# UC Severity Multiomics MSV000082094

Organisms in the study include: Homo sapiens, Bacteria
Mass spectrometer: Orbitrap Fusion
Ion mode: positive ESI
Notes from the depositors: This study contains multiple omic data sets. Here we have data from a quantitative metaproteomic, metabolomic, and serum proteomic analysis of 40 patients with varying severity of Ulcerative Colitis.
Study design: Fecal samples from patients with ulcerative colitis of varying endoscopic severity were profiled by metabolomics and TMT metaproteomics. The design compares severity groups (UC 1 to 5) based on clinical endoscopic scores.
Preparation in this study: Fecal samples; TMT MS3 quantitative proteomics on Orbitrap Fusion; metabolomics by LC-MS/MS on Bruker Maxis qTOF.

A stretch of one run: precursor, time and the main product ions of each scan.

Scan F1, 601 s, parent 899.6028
BEGIN PEAKS
115.0753, 6
136.0481, 4
138.0702, 7
175.1302, 5
183.0637, 5
197.0793, 5
203.1418, 4
214.1557, 5
219.1738, 59
220.1800, 10
233.1738, 8
240.1297, 4
329.1572, 5
337.0933, 6
349.2028, 5
355.1725, 6
367.1806, 5
382.1489, 4
596.3929, 5
682.4467, 7
899.5998, 100
END PEAKS

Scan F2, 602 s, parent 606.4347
BEGIN PEAKS
192.0651, 5
217.1193, 10
235.1294, 5
258.1448, 8
262.1423, 4
276.1559, 38
277.1601, 6
304.1517, 28
322.1626, 100
323.1657, 27
434.2910, 16
435.2922, 5
546.4045, 6
606.4338, 7
END PEAKS

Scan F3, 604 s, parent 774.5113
BEGIN PEAKS
85.0294, 5
109.0653, 6
121.0584, 10
122.0695, 5
123.0375, 5
139.1093, 6
178.0895, 5
181.0829, 9
193.0806, 9
205.1486, 6
211.1005, 6
221.1074, 5
223.0910, 6
245.0781, 6
255.1215, 10
260.1486, 5
270.1454, 5
277.1403, 5
287.1115, 5
295.1249, 9
296.1178, 5
307.1465, 6
307.1731, 6
331.1947, 6
334.1642, 9
335.1658, 5
337.1622, 8
352.1759, 8
356.1895, 5
396.1713, 7
459.2156, 9
563.3693, 6
602.3700, 6
714.4823, 15
772.4962, 17
774.5066, 100
END PEAKS

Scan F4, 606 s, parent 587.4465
BEGIN PEAKS
123.0444, 5
177.0869, 100
178.0880, 8
193.1162, 28
211.0606, 5
213.0770, 4
221.1153, 5
267.1174, 5
281.1708, 5
309.2006, 10
335.2211, 4
337.2280, 11
338.2323, 4
479.2732, 5
585.4825, 6
END PEAKS

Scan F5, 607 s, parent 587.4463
BEGIN PEAKS
177.0882, 100
178.0875, 11
193.1181, 33
194.1188, 7
211.0619, 7
213.0789, 7
221.1116, 8
237.1438, 7
255.1189, 6
267.1160, 4
309.2039, 7
325.1542, 4
329.1572, 5
337.2329, 9
338.2408, 5
441.3205, 11
469.3455, 8
END PEAKS

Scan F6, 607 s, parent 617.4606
BEGIN PEAKS
119.0870, 7
121.0603, 5
123.0440, 5
137.0530, 9
137.0937, 5
139.1122, 5
147.0812, 6
177.0878, 100
178.0890, 15
181.0824, 6
183.0624, 10
193.1160, 12
195.0976, 5
198.0876, 6
223.0924, 7
237.1159, 6
251.1191, 6
255.1269, 5
261.1501, 7
265.1716, 15
269.1365, 7
271.1260, 6
282.9829, 5
284.1218, 5
295.1474, 6
309.2012, 6
311.1406, 6
313.1600, 6
319.2308, 10
329.1540, 9
337.2399, 6
341.1971, 6
345.2187, 10
363.2575, 5
381.1850, 6
615.4671, 9
END PEAKS

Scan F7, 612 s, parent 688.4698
BEGIN PEAKS
123.0406, 6
137.0526, 4
164.0732, 5
183.0625, 4
195.0931, 5
216.1337, 8
234.1461, 4
237.1087, 7
244.1298, 6
251.0831, 11
253.1036, 5
253.1358, 4
255.1195, 5
262.1432, 6
269.0992, 5
281.1511, 4
308.1491, 13
309.1560, 5
311.1480, 3
313.1253, 3
322.1897, 3
325.1658, 5
327.1413, 3
329.1591, 5
363.2089, 3
364.2212, 3
399.1931, 4
433.2431, 3
516.3309, 8
517.3320, 3
576.3547, 9
577.3400, 4
628.4508, 16
629.4534, 4
686.4606, 14
688.4716, 100
END PEAKS

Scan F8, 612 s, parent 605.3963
BEGIN PEAKS
121.0270, 7
125.0603, 8
139.0726, 9
151.0834, 7
179.0675, 10
181.0808, 14
197.0796, 10
198.0730, 8
207.0659, 17
209.0738, 17
223.0894, 10
225.0725, 72
226.0818, 12
233.0732, 9
251.1942, 9
255.1203, 7
281.1220, 12
291.1189, 9
309.1580, 7
321.1229, 8
321.1622, 8
365.1475, 7
370.1747, 7
380.1904, 7
391.2687, 7
419.2076, 7
429.3040, 7
432.2354, 7
490.3155, 18
491.3102, 22
493.2722, 17
545.3695, 17
546.3873, 12
602.4302, 65
603.4368, 71
605.3953, 100
END PEAKS

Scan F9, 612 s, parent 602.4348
BEGIN PEAKS
123.0395, 26
123.1195, 7
137.0561, 15
141.0882, 6
179.0680, 8
181.0833, 14
183.0645, 13
189.0557, 7
195.0988, 13
197.0702, 8
200.1000, 6
205.0887, 6
207.0676, 19
211.0971, 8
225.0717, 46
226.0754, 8
235.1222, 10
252.0876, 7
261.1118, 7
271.1214, 9
279.1319, 6
281.1432, 7
293.1790, 8
295.1442, 9
329.1487, 19
341.1520, 12
378.1786, 8
381.1340, 9
433.2635, 7
488.2894, 12
489.3221, 7
490.3127, 50
493.2801, 9
545.3762, 25
600.4202, 24
602.4366, 100
END PEAKS

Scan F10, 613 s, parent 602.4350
BEGIN PEAKS
93.0684, 4
99.0436, 4
123.0425, 8
139.0752, 4
151.0799, 4
161.0616, 4
170.0959, 4
179.0742, 6
181.0800, 6
189.0530, 5
195.0969, 8
197.0758, 5
207.0614, 9
207.1039, 5
207.1391, 5
209.1122, 4
223.0932, 5
225.0748, 15
227.0912, 5
251.1263, 6
263.1250, 4
295.1472, 4
309.1297, 4
321.1245, 4
360.1787, 3
376.1734, 11
378.1882, 7
433.2432, 4
444.3069, 5
488.2990, 14
489.3017, 4
490.3104, 35
491.3163, 8
545.3820, 10
600.4168, 23
602.4384, 100
END PEAKS

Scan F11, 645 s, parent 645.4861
BEGIN PEAKS
121.0667, 5
121.1038, 4
123.0411, 13
128.0238, 4
137.0542, 5
177.0876, 100
179.0688, 5
179.1074, 6
181.0827, 7
193.1176, 17
195.0981, 7
211.1012, 5
265.1744, 15
279.1205, 4
297.1346, 5
309.2034, 17
310.2074, 8
313.1605, 7
324.1476, 4
327.1254, 4
329.1464, 5
337.2414, 11
341.1458, 4
438.3048, 6
443.3524, 4
643.5303, 7
END PEAKS

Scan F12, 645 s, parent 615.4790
BEGIN PEAKS
169.0478, 4
177.0880, 100
181.0775, 4
193.1209, 26
197.0815, 5
221.1105, 4
237.1435, 6
253.1060, 7
255.1182, 5
309.2042, 8
313.1629, 7
329.1609, 7
337.2325, 17
341.1697, 5
469.3589, 6
613.3006, 4
END PEAKS

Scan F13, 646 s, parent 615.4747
BEGIN PEAKS
121.0599, 4
177.0883, 100
178.0865, 7
193.1187, 25
194.1174, 4
197.0804, 5
309.2010, 7
337.2354, 15
469.3575, 7
END PEAKS

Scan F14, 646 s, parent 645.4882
BEGIN PEAKS
121.0646, 4
177.0866, 100
177.1669, 4
178.0870, 12
181.0845, 7
183.0575, 4
191.1090, 6
193.1186, 56
195.0994, 5
197.0752, 12
253.1027, 5
255.1281, 5
265.1770, 42
271.1048, 4
297.1271, 5
309.2048, 22
337.2325, 23
348.2932, 4
387.1909, 5
469.3564, 6
643.5435, 4
645.4849, 5
END PEAKS

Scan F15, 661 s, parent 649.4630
BEGIN PEAKS
123.0805, 9
167.1013, 8
181.0842, 8
190.1212, 7
191.0651, 7
197.1173, 7
212.0991, 6
213.0725, 7
223.0922, 11
229.0700, 11
245.1128, 7
253.1436, 9
283.1129, 6
286.1374, 15
304.1560, 14
322.1649, 15
329.1557, 21
333.1759, 10
337.1908, 11
350.1544, 11
351.2176, 7
353.1628, 14
377.2227, 7
378.2258, 6
391.1674, 7
407.1992, 7
423.2025, 7
425.2160, 13
490.3437, 6
518.2504, 6
535.3276, 14
536.3144, 6
537.3385, 25
589.4416, 9
647.4496, 63
649.4601, 100
END PEAKS

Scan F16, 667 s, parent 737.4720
BEGIN PEAKS
89.0645, 5
123.0400, 11
135.1266, 6
137.0557, 5
171.0349, 6
173.0933, 6
173.1207, 6
179.1081, 13
181.0847, 11
195.0964, 7
209.0738, 12
238.0390, 5
238.1124, 5
239.0907, 14
239.1339, 7
251.1250, 7
253.1020, 7
255.1221, 9
266.1324, 6
308.1510, 15
311.1295, 9
351.1754, 6
353.1477, 7
363.1536, 5
381.1925, 6
384.2119, 8
404.2132, 5
413.3871, 5
419.1820, 6
427.2335, 5
434.2918, 7
440.2120, 6
449.2588, 5
459.2215, 5
734.5262, 6
737.4718, 100
END PEAKS

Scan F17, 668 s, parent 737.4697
BEGIN PEAKS
122.0357, 4
137.0552, 7
149.0539, 4
167.0678, 5
167.0942, 3
186.0739, 4
195.0993, 9
219.1152, 3
226.0239, 3
237.1076, 4
247.1428, 4
251.1309, 3
255.1278, 7
262.1447, 5
263.0924, 4
264.1646, 3
281.1400, 5
295.2289, 3
307.1442, 8
308.1407, 4
308.2143, 3
309.1607, 5
336.2309, 5
345.2866, 3
356.1725, 5
357.1543, 5
359.0290, 4
398.1842, 4
403.1953, 4
419.2404, 3
423.1870, 4
451.2593, 3
455.2159, 5
481.2446, 4
506.4153, 4
737.4738, 100
END PEAKS

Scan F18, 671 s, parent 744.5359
BEGIN PEAKS
123.0373, 8
137.0568, 14
179.1049, 6
181.0836, 5
209.0767, 8
221.0809, 5
233.1071, 4
237.1483, 4
239.0962, 5
241.1284, 5
251.0905, 13
251.1164, 11
253.1064, 8
255.1187, 11
265.1414, 5
279.1506, 6
290.1357, 6
295.1445, 5
306.1340, 7
308.1470, 11
309.1597, 5
351.1612, 5
379.2093, 5
381.2316, 5
407.1603, 6
415.1978, 5
421.2625, 4
439.2347, 5
457.2417, 5
459.2496, 6
630.3926, 4
632.4130, 10
684.5219, 9
685.5436, 5
742.5250, 12
744.5359, 100
END PEAKS

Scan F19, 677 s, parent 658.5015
BEGIN PEAKS
123.0384, 8
181.0872, 8
183.0668, 5
195.0970, 6
197.0799, 9
209.0794, 6
225.0761, 19
228.0941, 4
251.1292, 9
253.1440, 7
255.1189, 4
267.1233, 4
287.1614, 5
293.1780, 5
295.1135, 7
295.1506, 8
311.1486, 5
313.1601, 8
323.1585, 4
323.2331, 4
325.1624, 7
327.1375, 7
329.1562, 11
335.1500, 5
367.1677, 4
385.1868, 5
400.1950, 4
434.2396, 6
492.2621, 5
544.3682, 15
545.3699, 9
546.3770, 21
557.4573, 6
601.4544, 5
656.4811, 38
658.5023, 100
END PEAKS

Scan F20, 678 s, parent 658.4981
BEGIN PEAKS
97.0675, 7
123.0423, 6
152.0777, 6
177.0516, 5
181.0784, 12
183.0820, 5
193.0795, 5
195.0978, 11
209.0808, 15
225.0735, 33
237.1151, 7
238.1209, 5
243.0803, 7
253.1342, 6
255.1221, 14
263.1217, 7
279.1544, 8
287.1313, 6
295.1458, 6
296.1617, 5
307.1796, 6
309.1640, 8
323.1442, 6
339.1685, 5
369.1814, 7
432.2282, 7
434.2443, 15
435.2474, 8
487.3940, 5
489.3043, 6
544.3597, 15
545.3610, 17
546.3712, 36
655.3518, 6
656.4835, 52
658.4985, 100
END PEAKS

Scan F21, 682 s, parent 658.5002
BEGIN PEAKS
123.0413, 5
137.0593, 2
151.0698, 3
181.0845, 3
196.1052, 2
197.0796, 3
209.0814, 4
225.0770, 9
239.0852, 4
255.1219, 4
265.1353, 3
267.1559, 2
283.1112, 3
295.1557, 2
322.1297, 2
323.1457, 2
327.1547, 2
329.1522, 3
337.1212, 2
342.1576, 2
345.1546, 3
351.1720, 2
369.1909, 2
373.1843, 2
416.2451, 3
432.2307, 2
434.2572, 6
435.2486, 2
544.3555, 5
545.3615, 2
546.3768, 36
547.3774, 11
549.3324, 2
656.4682, 4
656.5029, 5
658.5026, 100
END PEAKS

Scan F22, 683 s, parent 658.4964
BEGIN PEAKS
117.0288, 2
123.0425, 6
137.0589, 3
163.0719, 2
165.0514, 6
179.1024, 2
181.0461, 3
181.0844, 6
184.0957, 2
197.0751, 6
209.0784, 6
225.0719, 5
237.1086, 5
239.0866, 2
249.1005, 2
255.1206, 2
265.1361, 3
280.2632, 2
293.1367, 3
293.1741, 3
311.1446, 3
313.1567, 4
325.1628, 2
329.1555, 4
337.2075, 3
341.1565, 4
353.2246, 2
363.2126, 3
367.0399, 2
395.2838, 3
434.2478, 8
546.3724, 25
547.3741, 7
655.3158, 3
656.4796, 4
658.5012, 100
END PEAKS

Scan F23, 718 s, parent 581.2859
BEGIN PEAKS
121.0617, 27
123.0413, 100
123.0799, 22
137.0553, 61
163.0733, 32
164.0801, 46
179.0637, 30
179.1012, 32
181.0798, 68
183.0642, 40
193.0819, 69
195.1001, 56
197.0756, 61
209.0771, 71
221.1117, 43
223.0918, 38
237.1095, 63
251.1215, 26
267.1178, 28
279.1211, 38
281.1349, 29
293.1359, 29
293.1701, 25
295.1066, 26
295.1489, 45
297.1213, 22
307.1492, 25
309.1313, 23
309.1562, 23
311.1433, 25
323.1441, 51
325.1559, 27
337.1606, 34
339.1376, 28
579.3353, 24
579.4863, 22
END PEAKS

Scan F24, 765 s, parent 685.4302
BEGIN PEAKS
123.0421, 20
125.0541, 5
137.0525, 5
153.0487, 5
179.1039, 11
180.0713, 5
181.0821, 10
193.0820, 10
195.0961, 6
197.0735, 8
209.1119, 5
213.0455, 5
219.1312, 5
237.1099, 10
249.1101, 8
249.1490, 6
253.1060, 8
263.1340, 5
265.1404, 5
267.0774, 5
267.1152, 6
281.1327, 6
293.1314, 6
293.1671, 9
305.1604, 6
310.1741, 5
325.1446, 5
329.1578, 9
343.1245, 5
367.1643, 12
369.1866, 5
381.1815, 10
385.1759, 5
395.1931, 5
497.2701, 6
685.4281, 100
END PEAKS

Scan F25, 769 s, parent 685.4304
BEGIN PEAKS
123.0390, 1
125.0174, 1
137.0531, 1
179.0620, 1
181.0816, 1
183.0621, 1
189.0440, 1
193.0805, 1
195.0959, 1
209.0728, 1
223.0898, 1
237.1163, 1
255.1186, 2
265.1362, 1
271.1109, 1
279.1528, 1
281.0906, 1
281.1331, 1
295.1569, 1
302.1318, 1
304.0804, 1
313.1552, 1
323.1443, 1
329.1536, 1
343.1718, 1
351.1661, 1
369.1511, 1
369.1858, 1
553.3252, 1
685.4297, 100
END PEAKS

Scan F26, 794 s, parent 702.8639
BEGIN PEAKS
158.9618, 15
184.0758, 4
226.9499, 100
294.9361, 7
296.9878, 5
362.9316, 10
364.8933, 4
430.9150, 16
END PEAKS

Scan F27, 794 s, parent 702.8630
BEGIN PEAKS
90.9779, 4
158.9621, 12
226.9496, 100
362.9293, 13
364.9261, 6
430.9172, 5
END PEAKS
